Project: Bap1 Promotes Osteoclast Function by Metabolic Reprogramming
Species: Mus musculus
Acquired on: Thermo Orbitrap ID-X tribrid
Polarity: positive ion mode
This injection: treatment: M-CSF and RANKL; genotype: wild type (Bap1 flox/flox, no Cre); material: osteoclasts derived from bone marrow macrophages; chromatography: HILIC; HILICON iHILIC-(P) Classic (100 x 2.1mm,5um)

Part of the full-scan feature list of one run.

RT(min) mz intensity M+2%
0.17 84.044 8.6e4 -
0.17 87.092 7.4e4 -
0.17 109.076 4.1e4 -
0.17 140.082 3.6e4 -
0.17 118.086 3.3e4 -
0.17 136.076 3.0e4 -
0.17 86.096 2.7e4 -
0.17 113.071 2.6e4 -
0.17 127.087 2.6e4 -
0.17 84.081 2.1e4 -
0.17 161.082 1.8e4 -
0.17 163.098 9.4e3 -
0.20 136.062 7.0e4 -
0.20 131.118 4.4e4 -
0.20 116.071 3.2e4 -
0.20 139.087 3.1e4 -
0.20 110.071 3.0e4 -
0.20 145.134 2.5e4 -
0.20 128.107 2.3e4 -
0.20 149.082 2.3e4 -
0.20 125.082 2.2e4 -
0.20 171.149 2.2e4 -
0.20 123.092 2.1e4 -
0.20 114.091 2.0e4 -
0.20 111.055 2.0e4 -
0.20 128.071 2.0e4 -
0.20 90.055 1.9e4 -
0.20 120.081 1.8e4 -
0.20 112.087 1.8e4 -
0.20 166.086 1.7e4 -
0.20 126.091 1.5e4 -
0.20 110.060 1.4e4 -
0.20 120.056 1.4e4 -
0.20 141.066 1.3e4 -
0.20 128.082 1.2e4 -
0.20 113.107 1.2e4 -
0.20 154.098 1.2e4 -
0.20 283.175 1.2e4 -
0.20 96.044 1.2e4 -
0.20 98.060 1.1e4 -
0.20 124.059 1.1e4 -
0.20 126.077 1.1e4 -
0.20 186.112 1.1e4 -
0.20 153.102 1.1e4 -
0.20 167.118 1.0e4 -
0.20 115.123 9.4e3 -
0.20 241.155 9.2e3 -
0.20 149.071 9.0e3 -
0.20 158.118 8.9e3 -
0.20 99.092 7.8e3 -
0.20 164.082 7.3e3 -
0.20 151.123 6.8e3 -
0.20 304.300 6.7e3 -
0.20 139.098 6.6e3 -
0.20 172.097 5.8e3 -
0.24 233.915 1.2e5 -
0.24 123.080 1.1e5 -
0.24 166.097 4.9e4 -
0.24 165.113 4.2e4 -
0.24 101.107 3.7e4 -
0.24 173.479 3.5e4 -
0.24 121.966 3.4e4 -
0.24 115.087 2.7e4 -
0.24 172.133 2.2e4 -
0.24 152.082 2.0e4 -
0.24 134.071 1.9e4 -
0.24 73.076 1.8e4 -
0.24 123.964 1.8e4 -
0.24 126.066 1.7e4 -
0.24 318.191 1.7e4 -
0.24 181.122 1.5e4 -
0.24 154.123 1.5e4 -
0.24 179.107 1.5e4 -
0.24 194.084 1.4e4 -
0.24 155.107 1.3e4 -
0.24 109.101 1.3e4 -
0.24 101.060 1.3e4 -
0.24 148.087 1.3e4 -
0.24 362.217 1.2e4 -
0.24 428.275 1.1e4 -
0.24 157.134 1.1e4 -
0.24 178.123 1.1e4 -
0.24 231.124 9.7e3 -
0.24 420.259 9.6e3 -
0.24 108.056 8.4e3 -
0.24 167.082 7.8e3 -
0.24 156.077 7.5e3 -
0.24 193.134 7.4e3 -
0.24 150.077 7.4e3 -
0.24 142.086 7.0e3 -
0.24 108.081 6.9e3 -
0.24 150.103 6.4e3 -
0.24 142.123 6.2e3 -
0.24 150.066 6.1e3 -
0.24 418.243 5.9e3 -
0.24 262.165 5.7e3 -
0.27 171.113 1.5e5 -
0.27 192.088 1.1e4 -
0.27 165.102 7.4e3 -
0.27 165.091 6.6e3 -
0.27 138.103 6.0e3 -
0.27 212.164 5.8e3 -
0.30 207.124 1.0e5 -
0.30 247.167 6.6e4 -
0.30 104.071 6.0e4 -
0.30 152.071 2.9e4 -
0.30 151.087 2.2e4 -
0.30 214.091 2.1e4 -
0.30 129.102 2.0e4 -
0.30 138.066 1.5e4 -
0.30 346.222 1.3e4 -
0.30 194.118 1.2e4 -
0.30 168.077 1.2e4 -
0.30 272.150 1.0e4 -
0.30 276.196 1.0e4 -
0.30 169.097 9.9e3 -
0.30 139.050 9.4e3 -
0.30 422.275 7.5e3 -
0.30 344.228 7.3e3 -
0.30 253.180 6.8e3 -
0.30 125.096 6.7e3 -
0.30 288.181 6.3e3 -
0.30 135.055 6.1e3 -
0.33 138.091 1.4e5 -
0.33 91.029 1.3e5 -
0.33 125.071 8.6e4 -
0.33 230.140 3.9e4 -
0.33 234.077 3.0e4 -
0.33 290.269 2.0e4 -
0.33 632.416 1.5e4 -
0.33 645.411 1.1e4 -
0.33 185.092 1.1e4 -
0.33 153.077 6.7e3 -
0.33 186.124 6.0e3 -
0.33 268.154 5.8e3 -
0.33 133.101 5.8e3 -
0.36 125.071 7.7e4 -
0.36 83.060 5.0e4 -
0.36 130.159 2.6e4 -
0.36 158.154 1.7e4 -
0.36 602.369 1.4e4 -
0.36 412.254 1.2e4 -
0.36 105.070 1.2e4 -
0.36 112.076 1.1e4 -
0.36 330.140 6.4e3 -
0.36 180.138 6.3e3 -
0.39 102.128 7.5e4 -
0.39 296.258 3.0e4 -
0.39 122.071 2.6e4 -
0.39 386.254 2.1e4 -
0.39 338.342 1.5e4 -
0.39 225.135 1.5e4 -
0.39 120.066 1.4e4 -
0.39 151.097 1.3e4 -
0.39 269.175 9.6e3 -
0.39 129.066 9.3e3 -
0.39 296.186 8.0e3 -
0.39 177.096 6.9e3 -
0.39 300.129 6.5e3 -
0.39 135.117 6.1e3 -
0.39 184.133 6.0e3 -
0.39 237.123 5.8e3 -
0.43 127.073 3.4e4 -
0.43 88.112 3.2e4 -
0.43 196.133 1.8e4 -
0.43 112.051 1.8e4 -
0.43 174.077 1.5e4 -
0.43 123.067 1.5e4 -
0.43 135.067 8.2e3 -
0.43 228.159 7.2e3 -
0.43 253.143 6.0e3 -
0.46 197.117 8.7e3 -
0.46 133.076 6.6e3 -
0.46 82.048 6.4e3 -
0.49 104.071 9.0e4 -
0.49 104.107 3.8e4 -
0.49 170.118 3.7e4 -
0.49 111.067 1.7e4 -
0.49 113.060 1.1e4 -
0.49 208.127 1.0e4 -
0.49 206.154 8.9e3 -
0.49 154.061 7.0e3 -
0.49 76.039 6.8e3 -
0.49 154.086 6.7e3 -
0.52 222.149 1.7e4 -
0.52 111.080 1.3e4 -
0.52 513.945 7.3e3 -
0.52 210.087 6.5e3 -
0.52 147.055 5.9e3 -
0.55 130.109 1.4e4 -
0.55 139.095 1.3e4 -
0.55 136.087 8.9e3 -
0.55 248.170 8.8e3 -
0.55 74.097 6.5e3 -
0.55 173.082 6.2e3 -
0.59 104.071 7.6e4 -
0.59 239.149 1.4e4 -
0.59 142.061 1.4e4 -
0.59 116.107 1.2e4 -
0.59 213.113 9.1e3 -
